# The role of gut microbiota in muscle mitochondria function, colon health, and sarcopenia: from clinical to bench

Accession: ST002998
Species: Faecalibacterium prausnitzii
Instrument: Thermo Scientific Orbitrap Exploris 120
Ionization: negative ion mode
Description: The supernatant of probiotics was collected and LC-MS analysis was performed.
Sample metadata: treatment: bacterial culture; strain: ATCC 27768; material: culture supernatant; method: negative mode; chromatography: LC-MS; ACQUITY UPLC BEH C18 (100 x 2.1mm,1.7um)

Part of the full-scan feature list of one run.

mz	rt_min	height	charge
836.7	1.67	4.0e5	1
838.7	1.67	3.2e5	-
839.3	1.67	3.1e5	-
696.7	1.67	2.6e5	-
345.1	1.67	2.5e5	-
872.0	1.67	2.4e5	-
874.7	1.67	2.4e5	-
1050.7	1.67	2.1e5	-
892.5	1.67	1.5e5	1
1011.9	1.67	1.4e5	-
917.0	1.67	1.2e5	-
659.3	1.67	1.2e5	-
641.0	1.67	1.2e5	-
786.0	1.67	1.2e5	-
944.0	1.68	5.3e5	-
945.5	1.68	4.9e5	-
72.9	1.68	3.9e5	-
840.0	1.68	3.5e5	1
931.7	1.68	2.1e5	1
1053.4	1.68	2.0e5	-
875.3	1.68	1.8e5	-
927.0	1.68	1.8e5	-
1104.0	1.68	1.8e5	-
918.5	1.68	1.8e5	-
781.7	1.68	1.7e5	-
976.7	1.68	1.6e5	-
500.3	1.68	1.5e5	-
1055.3	1.68	1.3e5	-
1172.3	1.68	1.2e5	1
980.7	1.69	5.5e5	-
837.3	1.69	5.3e5	1
980.0	1.69	5.1e5	1
979.3	1.69	4.6e5	-
943.0	1.69	3.3e5	-
783.0	1.69	2.9e5	-
978.0	1.69	2.8e5	-
1051.4	1.69	2.5e5	-
730.0	1.69	2.4e5	-
872.7	1.69	2.4e5	1
1018.0	1.69	2.3e5	-
876.0	1.69	2.1e5	1
983.3	1.69	2.1e5	-
783.7	1.69	2.1e5	-
1049.4	1.69	2.0e5	-
904.8	1.69	1.7e5	1
767.3	1.69	1.5e5	-
841.3	1.69	1.5e5	-
942.7	1.69	1.4e5	-
820.3	1.69	1.4e5	-
768.7	1.69	1.3e5	-
730.5	1.69	1.3e5	-
916.5	1.69	1.2e5	-
731.5	1.69	1.2e5	-
272.1	1.70	2.4e6	-
838.0	1.70	6.9e5	-
323.1	1.70	3.8e5	-
982.0	1.70	3.7e5	-
693.3	1.70	3.0e5	-
873.3	1.70	2.8e5	-
1016.7	1.70	2.7e5	-
785.7	1.70	1.9e5	-
1079.0	1.70	1.9e5	-
891.0	1.70	1.7e5	-
870.7	1.70	1.5e5	-
931.3	1.70	1.5e5	-
766.0	1.70	1.4e5	-
677.0	1.70	1.3e5	-
1145.8	1.70	1.3e5	-
1035.7	1.70	1.3e5	-
552.7	1.70	1.3e5	-
981.3	1.71	5.9e5	-
1050.0	1.71	2.8e5	-
927.7	1.71	2.6e5	-
1106.0	1.71	1.6e5	-
1065.7	1.71	1.2e5	-
213.1	1.72	1.9e6	1
128.0	1.72	1.8e6	-
283.2	1.72	8.8e5	-
143.0	1.72	8.6e5	-
102.0	1.72	6.1e5	-
946.0	1.72	4.7e5	-
300.1	1.72	3.7e5	-
365.2	1.72	3.6e5	-
874.0	1.72	3.3e5	-
382.2	1.72	1.9e5	-
876.7	1.72	1.7e5	-
324.1	1.74	2.5e6	1
295.1	1.74	2.4e6	1
166.0	1.74	2.1e6	-
152.0	1.74	2.1e6	-
291.1	1.74	2.1e6	1
201.1	1.74	2.0e6	-
164.1	1.74	1.8e6	1
196.1	1.74	1.5e6	-
117.0	1.74	1.4e6	-
99.0	1.74	1.4e6	-
307.1	1.74	1.4e6	-
276.1	1.74	1.2e6	-
119.0	1.74	1.2e6	-
182.0	1.74	1.1e6	-
301.2	1.74	1.1e6	-
137.0	1.74	1.1e6	-
200.1	1.74	1.0e6	-
176.0	1.74	9.8e5	-
294.1	1.74	9.3e5	-
343.1	1.74	8.5e5	-
281.1	1.74	7.6e5	-
356.2	1.74	7.5e5	1
173.1	1.74	6.9e5	-
125.0	1.74	6.7e5	-
333.1	1.74	6.4e5	-
150.1	1.74	6.0e5	-
218.1	1.74	5.9e5	-
299.2	1.74	5.8e5	-
331.2	1.74	5.0e5	-
317.1	1.74	4.6e5	-
148.0	1.74	4.4e5	-
97.0	1.74	4.3e5	-
153.0	1.74	4.3e5	-
469.3	1.74	4.0e5	-
156.1	1.74	4.0e5	-
169.0	1.74	3.9e5	-
126.1	1.74	3.9e5	-
239.1	1.74	3.7e5	-
224.1	1.74	3.6e5	-
451.3	1.74	3.2e5	-
253.1	1.74	3.1e5	-
110.0	1.74	2.8e5	-
404.2	1.74	2.7e5	-
390.2	1.74	2.4e5	-
491.3	1.74	2.2e5	-
373.2	1.74	2.1e5	-
254.1	1.74	1.8e5	-
384.1	1.74	1.7e5	-
283.1	1.75	2.7e6	1
260.1	1.75	2.6e6	-
180.0	1.75	2.6e6	-
341.1	1.75	2.5e6	-
342.2	1.75	2.4e6	1
275.1	1.75	2.2e6	-
378.2	1.75	1.9e6	1
230.1	1.75	1.3e6	-
321.1	1.75	1.2e6	-
232.1	1.75	1.0e6	-
455.3	1.75	1.0e6	1
245.1	1.75	9.1e5	-
431.1	1.75	8.6e5	-
191.0	1.75	8.2e5	-
154.0	1.75	6.9e5	-
380.2	1.75	5.9e5	-
219.0	1.75	4.3e5	-
537.2	1.75	3.8e5	-
402.2	1.75	3.3e5	-
392.2	1.75	3.0e5	-
437.3	1.75	2.7e5	-
318.1	1.75	2.2e5	-
124.0	1.75	1.7e5	-
138.0	1.76	1.9e6	-
393.2	1.76	5.3e5	-
367.1	1.76	4.4e5	-
395.1	1.76	4.1e5	-
332.2	1.76	3.5e5	-
433.1	1.76	2.8e5	-
415.2	1.76	2.8e5	-
293.1	1.77	1.4e6	-
396.2	1.77	5.9e5	1
255.2	1.77	5.7e5	-
501.3	1.77	5.6e5	-
386.2	1.77	5.4e5	-
363.1	1.77	5.2e5	-
619.3	1.77	4.8e5	-
348.2	1.77	3.7e5	-
353.1	1.77	3.7e5	-
400.2	1.77	2.0e5	-
450.2	1.77	1.9e5	-
80.0	1.77	1.6e5	-
199.1	1.78	2.8e6	-
360.2	1.78	1.2e6	1
172.1	1.78	1.1e6	-
212.0	1.78	8.0e5	-
380.2	1.78	5.5e5	-
209.0	1.78	4.8e5	-
298.2	1.78	4.0e5	-
534.2	1.78	2.8e5	-
442.0	1.78	1.8e5	-
246.1	1.79	1.8e6	-
140.0	1.79	1.3e6	-
334.0	1.80	2.5e6	-
100.0	1.80	1.2e6	-
144.0	1.80	1.1e6	-
145.1	1.80	1.1e6	-
457.2	1.80	8.8e5	-
175.0	1.80	8.7e5	-
419.2	1.80	7.3e5	1
530.1	1.80	5.4e5	-
208.1	1.80	5.3e5	-
336.0	1.80	4.4e5	-
585.2	1.80	4.0e5	-
472.2	1.80	3.4e5	-
481.2	1.80	3.3e5	-
136.0	1.80	2.5e5	-
470.2	1.80	1.7e5	-
247.0	1.81	2.2e6	-
167.0	1.81	1.5e6	-
348.2	1.81	9.4e5	1
255.2	1.81	7.6e5	-
195.1	1.81	6.9e5	-
384.2	1.81	4.8e5	-
308.1	1.81	4.0e5	-
74.0	1.81	2.7e5	-
375.1	1.81	1.6e5	-
460.1	1.82	1.4e6	1
73.0	1.82	4.7e5	-
483.2	1.82	4.1e5	-
480.1	1.82	3.3e5	-
477.2	1.82	2.6e5	-
449.2	1.82	1.5e5	-
284.3	1.82	1.2e5	-
187.1	1.84	2.1e6	-
289.1	1.84	2.0e6	-
615.2	1.84	1.7e6	1
174.0	1.84	1.6e6	-
346.2	1.84	1.2e6	-
441.3	1.84	6.7e5	-
430.2	1.84	4.9e5	-
279.1	1.84	4.3e5	-
550.2	1.84	3.5e5	-
376.2	1.84	3.3e5	-
478.2	1.84	2.9e5	-
108.0	1.84	2.7e5	-
83.0	1.84	2.7e5	-
210.1	1.84	2.5e5	-
465.1	1.84	2.4e5	-
552.3	1.84	2.3e5	-
637.2	1.84	2.3e5	-
123.0	1.84	2.1e5	-
453.1	1.84	2.0e5	-
338.1	1.85	1.6e6	-
182.0	1.85	1.6e6	-
407.1	1.85	1.4e6	1
197.0	1.85	1.3e6	-
105.0	1.85	9.3e5	-
443.2	1.85	8.7e5	1
297.1	1.85	7.1e5	-
280.1	1.85	7.0e5	-
373.1	1.85	6.2e5	-
163.0	1.85	5.3e5	-
525.3	1.85	4.5e5	-
468.2	1.85	2.0e5	-
634.3	1.85	1.9e5	-
441.2	1.86	2.7e6	1
492.2	1.86	2.1e6	1
337.1	1.86	1.9e6	-
454.2	1.86	1.1e6	-
561.3	1.86	8.3e5	-
319.1	1.86	8.1e5	-
476.2	1.86	8.0e5	-
143.0	1.86	7.9e5	-
523.3	1.86	7.6e5	-
509.2	1.86	3.6e5	-
578.3	1.86	3.5e5	-
567.2	1.86	2.7e5	-
322.2	1.86	2.0e5	-
531.2	1.86	1.8e5	-
563.2	1.86	1.6e5	-
475.2	1.86	1.4e5	-
286.1	1.86	1.4e5	-
540.3	1.86	1.2e5	-
131.0	1.87	2.8e6	-
101.0	1.87	2.7e6	-
250.0	1.87	2.6e6	-
71.0	1.87	2.5e6	-
155.0	1.87	1.9e6	-
278.1	1.87	1.7e6	-
346.2	1.87	1.6e6	1
225.1	1.87	9.4e5	-
302.1	1.87	8.7e5	-
496.2	1.87	8.5e5	-
252.0	1.87	7.3e5	-
650.3	1.87	7.0e5	1
149.0	1.87	4.5e5	-
308.1	1.87	3.8e5	-
426.2	1.88	2.7e6	1
367.1	1.88	2.4e6	1
292.1	1.88	2.0e6	-
374.2	1.88	1.6e6	1
467.3	1.88	1.1e6	-
248.1	1.88	9.6e5	-
363.1	1.88	9.5e5	-
178.0	1.88	7.9e5	-
249.1	1.88	6.3e5	-
366.1	1.88	5.3e5	-
282.1	1.88	5.1e5	-
603.2	1.88	4.1e5	-
705.4	1.88	4.0e5	1
450.1	1.88	3.6e5	-
520.2	1.88	3.2e5	-
368.1	1.88	3.0e5	-
485.2	1.88	3.0e5	-
681.3	1.88	2.7e5	-
150.0	1.88	2.5e5	-
359.1	1.88	2.4e5	-
139.1	1.88	2.1e5	-
660.3	1.88	1.7e5	-
522.2	1.88	1.2e5	-
777.4	1.89	1.3e6	1
205.1	1.89	1.2e6	-
283.3	1.89	5.2e5	-
503.3	1.89	3.6e5	-
451.2	1.89	3.5e5	-
270.0	1.89	3.3e5	-
618.3	1.89	2.6e5	-
386.2	1.89	1.9e5	-
448.2	1.89	1.6e5	-
479.2	1.89	1.3e5	-
334.1	1.90	1.7e6	-
226.1	1.90	1.4e6	-
378.2	1.90	1.2e6	1
356.1	1.90	8.0e5	-
357.1	1.90	6.9e5	-
446.2	1.90	6.0e5	-
411.1	1.90	6.0e5	-
409.2	1.90	5.2e5	-
413.1	1.90	4.4e5	-
505.2	1.90	4.4e5	-
620.3	1.90	2.5e5	-
566.2	1.90	2.5e5	-
95.0	1.90	2.5e5	-
568.3	1.90	2.5e5	-
511.3	1.90	1.2e5	-
352.2	1.91	1.6e6	-
246.1	1.91	1.5e6	-
277.1	1.91	1.0e6	-
495.2	1.91	2.1e5	-
279.1	1.92	2.0e6	-
185.1	1.92	1.7e6	-
471.3	1.92	6.5e5	-
492.3	1.92	4.8e5	-
254.1	1.92	2.9e5	-
538.3	1.92	1.6e5	-
88.0	1.93	2.5e6	-
406.1	1.93	1.8e6	-
339.1	1.93	1.3e6	1
256.1	1.93	1.1e6	-
290.1	1.93	1.1e6	-
669.4	1.93	1.0e6	1
141.0	1.93	1.0e6	-
296.1	1.93	1.0e6	-
228.0	1.93	8.2e5	-
507.2	1.93	7.2e5	-
442.1	1.93	6.8e5	-
364.2	1.93	4.0e5	-
365.1	1.93	3.0e5	-
235.0	1.93	2.5e5	-
640.3	1.93	1.7e5	-
551.2	1.93	1.7e5	-
447.2	1.93	1.7e5	-
281.2	1.93	1.6e5	-
716.3	1.93	1.6e5	-
556.3	1.93	1.1e5	-
271.1	1.95	1.3e6	1
682.3	1.95	1.0e6	-
319.1	1.95	8.7e5	1
514.2	1.95	6.5e5	1
547.2	1.95	6.4e5	1
667.4	1.95	3.7e5	-
655.3	1.95	2.9e5	-
636.3	1.95	2.3e5	-
473.3	1.95	1.9e5	-
624.3	1.95	1.3e5	-
552.2	1.95	1.2e5	-
184.1	1.96	1.7e6	-
709.4	1.96	1.4e6	1
532.3	1.96	6.6e5	-
330.1	1.96	6.5e5	-
412.2	1.96	4.3e5	-
657.4	1.96	3.2e5	1
387.2	1.96	2.9e5	-
729.4	1.96	2.8e5	-
535.2	1.96	2.1e5	-
557.3	1.96	1.4e5	-
142.1	1.97	1.6e6	-
417.2	1.97	1.0e6	-
743.4	1.97	5.5e5	1
545.3	1.97	5.1e5	-
614.3	1.97	3.8e5	-
242.1	1.97	2.5e5	-
156.0	1.97	2.4e5	-
102.0	1.97	1.3e5	-
314.2	1.98	2.7e6	1
461.2	1.98	2.2e6	1
342.2	1.98	1.4e6	-
487.3	1.98	1.1e6	1
584.4	1.98	8.5e5	1
350.2	1.98	8.3e5	1
497.2	1.98	8.2e5	-
291.1	1.98	8.2e5	-
384.2	1.98	7.4e5	-
294.1	1.98	6.9e5	-
420.2	1.98	6.5e5	-
